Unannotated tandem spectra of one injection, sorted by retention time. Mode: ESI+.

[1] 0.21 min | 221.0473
Ion m/z | intensity
----- | -----
82.9836 | 47
100.9753 | 47
108.9624 | 177
110.9574 | 111
116.9897 | 60
118.9836 | 44
126.9717 | 159
127.9745 | 59
128.9681 | 105
138.9708 | 95
144.9807 | 58
145.9825 | 91
153.0085 | 187
154.0085 | 117
154.9687 | 183
155.0058 | 187
156.9646 | 75
162.9935 | 999
163.9928 | 331
164.9902 | 538
165.9924 | 86
172.9783 | 59
173.9750 | 52
176.9342 | 46
181.0038 | 151
182.0038 | 145
182.9629 | 97
183.0028 | 62
183.9643 | 48
184.9610 | 83
190.9876 | 542
191.9893 | 331
192.9872 | 251
200.9734 | 55
201.9715 | 81
218.9839 | 450

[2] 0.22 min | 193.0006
Ion m/z | intensity
----- | -----
84.9595 | 90
102.9398 | 44
102.9554 | 32
105.9526 | 36
107.0492 | 80
114.9117 | 40
118.9200 | 288
119.0154 | 33
136.9294 | 467
136.9584 | 41
149.9586 | 44
154.9419 | 360
162.0059 | 46
162.9945 | 29
164.9806 | 37
172.8554 | 28
172.9503 | 284
174.9876 | 62
180.0222 | 40
189.0097 | 28
190.9618 | 999

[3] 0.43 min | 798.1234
Ion m/z | intensity
----- | -----
160.0748 | 999
161.0783 | 127
177.1015 | 76
178.1030 | 13
315.0788 | 12
622.0294 | 217
623.0394 | 25

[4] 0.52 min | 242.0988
Ion m/z | intensity
----- | -----
105.0309 | 69
109.0388 | 94
110.0726 | 68
110.9774 | 61
117.0515 | 71
118.0601 | 51
120.0794 | 58
127.0505 | 318
129.0671 | 54
130.0580 | 55
132.9414 | 52
136.9254 | 54
137.0702 | 74
139.0515 | 53
143.1108 | 58
144.0590 | 58
145.0651 | 48
151.0414 | 66
157.0662 | 127
172.9579 | 65
184.0698 | 59
190.9727 | 48
192.0585 | 64
196.1132 | 74
197.1139 | 49
197.1567 | 54
198.1074 | 70
208.1181 | 54
212.1040 | 100
213.0703 | 127
230.0822 | 66
234.0542 | 59
240.1007 | 999

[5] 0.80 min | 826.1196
Ion m/z | intensity
----- | -----
146.0585 | 35
188.0704 | 292
189.0719 | 34
205.0960 | 73
206.1002 | 12
622.0284 | 999
623.0347 | 140
624.0372 | 17

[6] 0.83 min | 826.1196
Ion m/z | intensity
----- | -----
146.0608 | 15
188.0703 | 262
189.0729 | 25
205.0962 | 76
227.0761 | 11
540.0119 | 16
622.0283 | 999
623.0296 | 119
624.0285 | 25

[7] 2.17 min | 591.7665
Ion m/z | intensity
----- | -----
84.0471 | 148
102.0547 | 232
103.0532 | 70
120.0808 | 345
121.0805 | 75
126.0502 | 106
129.1008 | 226
154.0483 | 251
156.0724 | 73
166.0836 | 392
167.0896 | 92
171.0752 | 118
189.0861 | 999
190.0921 | 92
191.1161 | 89
196.1076 | 71
217.0818 | 531
230.1520 | 246
237.1259 | 136
244.0938 | 228
257.1615 | 99
285.1570 | 88
309.1579 | 103
315.1231 | 115
346.1253 | 97
354.1434 | 73
358.2121 | 110
409.1855 | 116
425.2173 | 79
430.1687 | 72
432.6738 | 73
447.1709 | 156
459.7228 | 88
469.2400 | 133
473.7135 | 125
584.2744 | 138

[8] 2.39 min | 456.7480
Ion m/z | intensity
----- | -----
112.0856 | 37
127.0860 | 41
145.0959 | 88
155.0799 | 64
157.0965 | 999
158.0940 | 216
167.0805 | 39
171.1122 | 225
172.1103 | 69
173.0917 | 96
175.1172 | 194
181.0968 | 176
183.1490 | 191
185.0905 | 735
186.0932 | 87
199.1065 | 210
211.1424 | 75
215.1126 | 129
232.1377 | 91
252.1346 | 157
253.0880 | 36
269.1298 | 37
270.1430 | 96
280.1658 | 68
287.1351 | 40
298.1755 | 73
308.1643 | 111
312.1284 | 143
312.1899 | 39
329.1557 | 138
340.1586 | 38
346.1826 | 100
383.1683 | 59
384.1854 | 63
400.1919 | 66
417.2207 | 218

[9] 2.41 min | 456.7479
Ion m/z | intensity
----- | -----
112.0861 | 67
145.0972 | 79
155.0821 | 65
157.0967 | 999
158.0959 | 248
171.1124 | 211
172.0716 | 70
173.0898 | 94
175.1170 | 196
181.0962 | 146
183.1474 | 138
185.0918 | 555
186.0915 | 106
199.1070 | 165
200.1068 | 36
211.1434 | 74
215.1129 | 124
232.1389 | 116
252.1320 | 149
252.1688 | 48
253.0829 | 41
269.1210 | 43
270.1432 | 80
280.1644 | 61
287.1391 | 51
297.1194 | 44
308.1624 | 82
312.1302 | 59
329.1567 | 126
340.1613 | 42
346.1839 | 87
365.1557 | 38
383.1681 | 69
384.1933 | 45
400.1890 | 53
417.2219 | 189

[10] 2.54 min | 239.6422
Ion m/z | intensity
----- | -----
98.0576 | 66
100.0778 | 62
103.0549 | 310
110.0698 | 56
112.0868 | 202
116.9973 | 50
120.0797 | 999
121.0856 | 262
124.0869 | 47
127.0884 | 240
131.0032 | 95
131.0510 | 72
136.9729 | 62
140.0794 | 155
141.1056 | 63
144.0446 | 57
149.0171 | 45
149.0957 | 49
152.0797 | 69
153.0795 | 48
155.0851 | 83
166.0861 | 65
169.1110 | 66
176.1467 | 61
186.1337 | 326
195.0899 | 59
205.1379 | 56
210.1220 | 45
214.1258 | 262
215.1321 | 87

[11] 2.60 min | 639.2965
Ion m/z | intensity
----- | -----
86.0622 | 81
155.0803 | 153
157.0971 | 80
166.0864 | 130
167.0812 | 135
173.0911 | 313
183.0741 | 999
184.0783 | 134
185.0904 | 224
201.0854 | 833
203.1001 | 233
226.1107 | 89
228.1296 | 87
254.1128 | 459
255.1144 | 97
267.1323 | 272
272.1229 | 500
273.1294 | 106
293.1511 | 83
306.1399 | 216
325.1532 | 77
329.1376 | 120
332.1609 | 155
345.1746 | 148
346.1838 | 85
355.1608 | 566
356.1800 | 133
368.1733 | 132
369.1371 | 77
373.1725 | 208
438.1960 | 346
456.2100 | 302
457.2186 | 98
474.2154 | 107
603.2778 | 273
604.2812 | 88

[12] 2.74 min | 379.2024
Ion m/z | intensity
----- | -----
98.0599 | 69
103.0534 | 90
112.0846 | 154
116.0696 | 999
120.0802 | 581
121.0845 | 54
126.0542 | 94
127.0894 | 122
140.0842 | 130
141.0846 | 54
151.1211 | 90
155.0811 | 157
157.1080 | 80
166.1317 | 66
167.1163 | 102
177.1031 | 84
192.1123 | 117
194.1298 | 88
195.1110 | 336
196.1136 | 64
203.0978 | 111
209.1386 | 289
212.1414 | 58
213.1377 | 83
217.1313 | 59
224.1403 | 53
237.1343 | 287
252.1341 | 75
254.1637 | 212
274.1535 | 373
316.1735 | 115
351.2092 | 84
361.1851 | 104
363.2102 | 189
371.2076 | 443
372.2064 | 99

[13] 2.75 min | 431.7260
Ion m/z | intensity
----- | -----
84.0471 | 65
101.0693 | 41
104.0537 | 73
114.0914 | 100
116.0695 | 109
129.0650 | 38
141.0650 | 47
152.1062 | 60
154.0579 | 47
158.0931 | 116
159.1121 | 999
160.1154 | 62
169.1326 | 165
170.1379 | 38
175.1184 | 450
183.1110 | 41
187.1072 | 106
196.1440 | 88
197.1258 | 287
214.1533 | 216
215.1593 | 58
217.1360 | 148
224.1382 | 143
226.1173 | 38
227.1053 | 66
233.0953 | 121
242.1513 | 126
244.1313 | 68
245.1317 | 44
261.0898 | 127
269.1243 | 185
287.1349 | 135
304.1600 | 130
330.1779 | 45
400.1683 | 59
418.1790 | 76

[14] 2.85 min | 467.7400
Ion m/z | intensity
----- | -----
84.0831 | 145
102.0567 | 230
120.0807 | 807
121.0853 | 121
129.1030 | 999
140.0749 | 87
144.0677 | 117
145.0970 | 116
154.0499 | 281
171.0767 | 195
173.1275 | 389
183.1110 | 108
186.1199 | 124
189.0863 | 679
190.0874 | 110
191.1157 | 99
195.1130 | 91
200.1381 | 154
201.1215 | 208
204.1348 | 536
205.0975 | 136
209.0540 | 88
212.1388 | 111
217.0796 | 257
222.1247 | 120
226.0858 | 104
230.1494 | 177
231.0943 | 105
244.0927 | 127
268.1625 | 109
284.1600 | 136
310.1002 | 91
332.2263 | 310
355.2017 | 113
358.2069 | 141
403.2641 | 192

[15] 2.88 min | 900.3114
Ion m/z | intensity
----- | -----
136.0751 | 46
159.0753 | 45
175.1160 | 76
187.0705 | 103
231.0647 | 45
246.1546 | 591
247.1567 | 55
279.0952 | 47
302.0963 | 122
346.0857 | 65
361.1803 | 68
394.1245 | 56
417.1259 | 233
418.1268 | 41
509.1505 | 52
534.1871 | 39
552.1912 | 103
561.2984 | 174
562.3026 | 38
580.1886 | 82
677.1978 | 42
695.2145 | 86
717.2012 | 38
824.2639 | 111
825.2495 | 44
849.3392 | 391
849.8455 | 281
850.3436 | 130
850.8482 | 61
860.3325 | 999
860.8351 | 872
861.3367 | 380
861.8387 | 174
874.4260 | 432
875.4271 | 220
876.4297 | 106

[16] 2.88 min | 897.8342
Ion m/z | intensity
----- | -----
136.0757 | 113
141.0630 | 58
175.1175 | 88
187.0715 | 193
231.0598 | 72
246.1554 | 550
279.0970 | 70
302.0967 | 156
346.0869 | 52
361.1823 | 81
394.1264 | 97
399.1154 | 51
417.1256 | 250
418.1306 | 48
474.2649 | 55
509.1481 | 60
552.1934 | 130
553.1955 | 59
561.2997 | 210
562.2983 | 67
580.1843 | 134
695.2138 | 125
696.2257 | 55
824.2562 | 204
825.2598 | 70
849.3403 | 550
849.8447 | 460
850.3484 | 186
850.8448 | 98
860.3335 | 999
860.8349 | 720
861.3335 | 292
861.8433 | 70
874.4267 | 708
875.4260 | 320
876.4349 | 80

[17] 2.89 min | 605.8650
Ion m/z | intensity
----- | -----
114.0556 | 121
136.0763 | 98
141.0624 | 216
159.0768 | 310
175.1157 | 244
187.0729 | 217
203.0640 | 92
229.1305 | 97
232.9840 | 75
246.1557 | 999
309.0801 | 93
346.0905 | 110
357.0705 | 80
361.0675 | 87
361.1837 | 153
367.0876 | 145
400.0939 | 78
419.6614 | 79
425.6766 | 81
427.1757 | 88
473.2088 | 81
474.2846 | 75
494.7062 | 76
497.5247 | 91
499.7055 | 91
517.5182 | 75
527.2537 | 102
552.6995 | 82
555.5292 | 82
561.3006 | 227
573.2071 | 112
574.2982 | 81
579.2090 | 362
579.5566 | 216
579.8759 | 303
580.2170 | 158

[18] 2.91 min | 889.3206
Ion m/z | intensity
----- | -----
141.0635 | 118
187.0693 | 352
231.0597 | 228
246.1505 | 138
247.1576 | 106
302.0976 | 206
303.0998 | 117
316.1148 | 85
346.0884 | 238
394.1195 | 81
417.1236 | 321
418.1228 | 98
437.7159 | 79
474.2638 | 116
509.1473 | 94
516.1760 | 118
534.1830 | 134
535.1504 | 102
552.1908 | 107
561.2944 | 110
580.1826 | 168
639.1896 | 79
676.3090 | 94
695.2238 | 133
696.2126 | 78
806.2527 | 80
824.2574 | 443
825.2593 | 130
841.9156 | 149
849.3516 | 476
849.8458 | 366
850.3469 | 350
874.4262 | 999
874.9102 | 110
875.4297 | 336
876.4322 | 127

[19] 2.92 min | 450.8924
Ion m/z | intensity
----- | -----
102.0560 | 190
120.0813 | 587
126.0539 | 203
129.1022 | 999
141.0645 | 175
151.0880 | 175
153.0660 | 297
157.0964 | 118
158.0912 | 222
159.0872 | 157
168.1098 | 154
169.0620 | 149
171.0764 | 223
175.1203 | 459
184.1057 | 193
186.1230 | 149
187.0734 | 222
189.0844 | 226
198.0859 | 132
201.1210 | 150
209.0984 | 153
214.1197 | 185
217.0816 | 193
226.1163 | 320
231.1093 | 148
244.1306 | 121
274.1856 | 242
283.1374 | 138
314.1899 | 131
331.2065 | 442
334.1466 | 139
388.2301 | 208
428.2271 | 294
430.1945 | 138
445.2508 | 978
446.2589 | 233

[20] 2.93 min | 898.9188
Ion m/z | intensity
----- | -----
129.1021 | 64
175.1183 | 38
189.0876 | 30
203.1015 | 21
213.0862 | 20
217.0807 | 127
226.1180 | 37
231.0952 | 36
244.1286 | 59
300.1180 | 53
318.1283 | 59
328.1124 | 23
346.1249 | 55
429.1609 | 35
443.1423 | 30
445.2509 | 82
446.2570 | 23
447.1699 | 26
544.1916 | 20
562.1953 | 53
563.2054 | 22
574.2959 | 33
618.3242 | 63
618.8246 | 34
661.3277 | 105
662.3290 | 27
676.3439 | 22
774.4115 | 61
775.4099 | 28
790.8781 | 51
791.3843 | 46
791.8837 | 20
876.3594 | 27
889.9105 | 29
890.4106 | 23
898.9171 | 999

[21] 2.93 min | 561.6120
Ion m/z | intensity
----- | -----
84.0822 | 156
102.0574 | 178
120.0798 | 416
126.0554 | 206
129.1015 | 809
130.0858 | 115
144.0655 | 135
147.1144 | 259
154.0461 | 245
167.0830 | 98
171.0750 | 220
174.1332 | 99
180.1152 | 119
185.0898 | 123
189.0848 | 999
190.0906 | 155
191.1156 | 99
195.1117 | 90
199.0710 | 98
205.0946 | 147
207.1082 | 140
217.0816 | 380
218.1509 | 206
230.1476 | 170
231.0979 | 140
235.1061 | 123
244.0920 | 92
284.1554 | 109
302.1689 | 97
319.1976 | 240
355.1247 | 164
409.1343 | 113
427.1646 | 97
445.2489 | 212
519.3120 | 209
520.3176 | 116

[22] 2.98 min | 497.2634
Ion m/z | intensity
----- | -----
84.0796 | 120
112.0877 | 134
120.0804 | 999
129.0997 | 179
141.1012 | 139
158.0859 | 136
164.0326 | 143
173.0913 | 211
173.1289 | 400
175.1134 | 235
181.0583 | 418
191.1152 | 355
192.1192 | 133
198.0842 | 168
201.0849 | 133
201.1202 | 231
207.1130 | 231
209.0527 | 141
219.1105 | 222
222.1183 | 118
226.0811 | 451
226.1245 | 108
232.1410 | 201
243.1396 | 121
252.1047 | 194
289.1428 | 135
310.1060 | 274
330.1787 | 108
338.0959 | 345
355.1231 | 166
363.1317 | 344
417.2547 | 644
418.2592 | 214
427.2370 | 109
459.2813 | 215
459.7781 | 108

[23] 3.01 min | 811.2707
Ion m/z | intensity
----- | -----
136.0753 | 263
159.0768 | 168
170.0441 | 166
173.1275 | 111
187.0706 | 464
199.1066 | 132
201.1220 | 147
203.0655 | 113
205.0803 | 844
229.1173 | 162
231.0592 | 174
245.0765 | 160
279.0971 | 155
296.1230 | 178
302.0966 | 255
314.1332 | 320
316.1474 | 132
346.0871 | 190
383.1546 | 314
394.1245 | 160
399.1138 | 117
401.1645 | 316
417.1236 | 460
486.2582 | 125
496.2415 | 133
509.1508 | 145
514.2507 | 160
552.1943 | 185
580.1864 | 206
629.2778 | 524
630.2789 | 160
677.2040 | 109
695.2162 | 299
718.3250 | 999
719.3279 | 361
806.2484 | 158

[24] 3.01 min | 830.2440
Ion m/z | intensity
----- | -----
136.0740 | 69
141.0654 | 86
159.0760 | 91
170.0443 | 65
187.0702 | 189
203.0614 | 54
205.0813 | 226
302.0947 | 119
346.0869 | 70
399.1136 | 71
401.1679 | 61
417.1227 | 199
552.1899 | 86
580.1879 | 53
582.2059 | 90
629.2693 | 84
697.2319 | 75
718.3269 | 178
740.3130 | 67
745.7443 | 114
746.2473 | 80
746.7582 | 52
754.7443 | 72
781.2683 | 57
781.7578 | 69
782.2806 | 207
782.7856 | 107
783.2903 | 60
790.2651 | 999
790.7646 | 739
791.2684 | 357
791.7668 | 118
792.2637 | 62
793.2722 | 241
793.7792 | 168
824.2598 | 120

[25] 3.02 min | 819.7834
Ion m/z | intensity
----- | -----
124.0382 | 158
136.0764 | 350
141.0631 | 171
159.0770 | 247
173.1295 | 178
187.0718 | 511
199.1074 | 288
205.0803 | 925
229.1165 | 149
230.1161 | 176
231.0585 | 195
296.1264 | 201
302.0990 | 224
314.1378 | 157
316.1542 | 197
318.1714 | 121
346.0863 | 221
383.1526 | 214
394.1209 | 175
401.1633 | 249
417.1244 | 560
418.1252 | 193
509.1537 | 126
514.2479 | 196
552.1965 | 123
580.1877 | 244
629.2777 | 606
630.2860 | 141
695.2109 | 258
718.3243 | 999
719.3234 | 271
737.7568 | 156
740.3043 | 333
782.2783 | 333
782.7753 | 207
807.2670 | 143

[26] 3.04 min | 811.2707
Ion m/z | intensity
----- | -----
136.0742 | 166
141.0637 | 189
145.0620 | 205
159.0782 | 187
171.1128 | 133
187.0703 | 384
201.1285 | 242
205.0812 | 885
206.0858 | 156
231.0636 | 156
279.0936 | 135
296.1263 | 159
304.1100 | 164
305.1093 | 114
314.1328 | 447
316.1456 | 210
346.0871 | 197
383.1518 | 484
394.1232 | 202
399.1138 | 140
401.1686 | 359
417.1256 | 444
481.1666 | 133
496.2355 | 153
509.1483 | 286
512.1962 | 151
514.2487 | 205
580.1857 | 225
611.2635 | 125
629.2800 | 656
630.2812 | 114
695.2155 | 266
696.2256 | 178
718.3251 | 999
719.3292 | 280
806.2469 | 156

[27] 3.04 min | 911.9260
Ion m/z | intensity
----- | -----
129.1035 | 71
171.0760 | 38
175.1171 | 39
199.0724 | 82
215.1033 | 84
226.1168 | 29
231.0981 | 35
243.0972 | 172
244.1285 | 65
326.1325 | 46
344.1427 | 79
346.1254 | 27
445.2557 | 111
446.2546 | 30
455.1788 | 43
473.1946 | 34
544.1852 | 60
575.3064 | 30
588.2120 | 62
618.3204 | 34
618.8229 | 29
661.3250 | 105
663.3412 | 28
675.8354 | 26
716.3108 | 28
790.8751 | 66
791.3890 | 36
889.9166 | 165
890.4130 | 193
890.9215 | 113
891.4179 | 38
902.3665 | 38
902.9113 | 29
903.3802 | 36
903.4221 | 29
911.9275 | 999

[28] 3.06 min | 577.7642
Ion m/z | intensity
----- | -----
84.0865 | 124
120.0805 | 999
129.0641 | 341
129.1024 | 538
132.1047 | 130
145.0597 | 97
171.0759 | 516
173.0565 | 120
185.0880 | 89
186.1266 | 94
187.0656 | 86
189.0855 | 808
199.0740 | 170
203.1033 | 189
213.0855 | 135
214.1113 | 124
217.0805 | 804
218.0878 | 133
226.1160 | 253
244.1286 | 263
245.1300 | 124
257.0798 | 87
279.1685 | 227
300.1155 | 146
301.1166 | 92
301.1516 | 114
315.1716 | 84
318.1301 | 159
337.1493 | 168
412.1798 | 113
430.1866 | 238
443.1320 | 99
513.2418 | 92
531.2489 | 122
549.2625 | 96
559.2352 | 135

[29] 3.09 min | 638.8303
Ion m/z | intensity
----- | -----
102.0566 | 277
120.0809 | 377
129.1015 | 821
173.0896 | 125
173.1270 | 179
181.0605 | 210
197.1282 | 109
200.1419 | 189
201.0872 | 185
201.1253 | 214
204.1341 | 352
207.1122 | 230
209.0556 | 216
226.0809 | 373
235.1060 | 134
284.1620 | 143
302.1719 | 199
303.1769 | 105
310.1013 | 108
327.1288 | 486
328.1323 | 120
332.2256 | 434
333.2417 | 102
338.0998 | 331
339.0944 | 90
355.1229 | 999
355.1915 | 109
356.1306 | 175
373.1992 | 95
403.2657 | 305
409.1326 | 255
426.1614 | 540
427.1593 | 107
504.3182 | 303
617.3993 | 105
638.8285 | 642

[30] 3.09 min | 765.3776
Ion m/z | intensity
----- | -----
118.0895 | 108
120.0799 | 280
172.0704 | 110
175.1087 | 306
189.0869 | 114
201.1208 | 147
217.0833 | 311
232.1284 | 191
233.1623 | 827
261.1596 | 433
271.1399 | 207
274.1010 | 318
283.1032 | 192
289.1483 | 407
312.1532 | 97
313.1104 | 89
330.1794 | 367
331.1228 | 125
348.1879 | 300
370.1357 | 98
388.1479 | 120
418.1938 | 270
419.1964 | 102
459.2227 | 163
477.2379 | 171
487.2172 | 190
505.2240 | 655
506.2244 | 93
534.2641 | 102
563.2821 | 93
573.2668 | 107
591.2703 | 115
648.2960 | 112
649.2980 | 106
747.3613 | 144
765.3761 | 999

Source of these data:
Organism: Mus musculus
Instrument: impact
Method: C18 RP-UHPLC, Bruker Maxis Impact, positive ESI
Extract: methanol-water (1:1)
Health: colorectal cancer
Material: caecum tissue
Study: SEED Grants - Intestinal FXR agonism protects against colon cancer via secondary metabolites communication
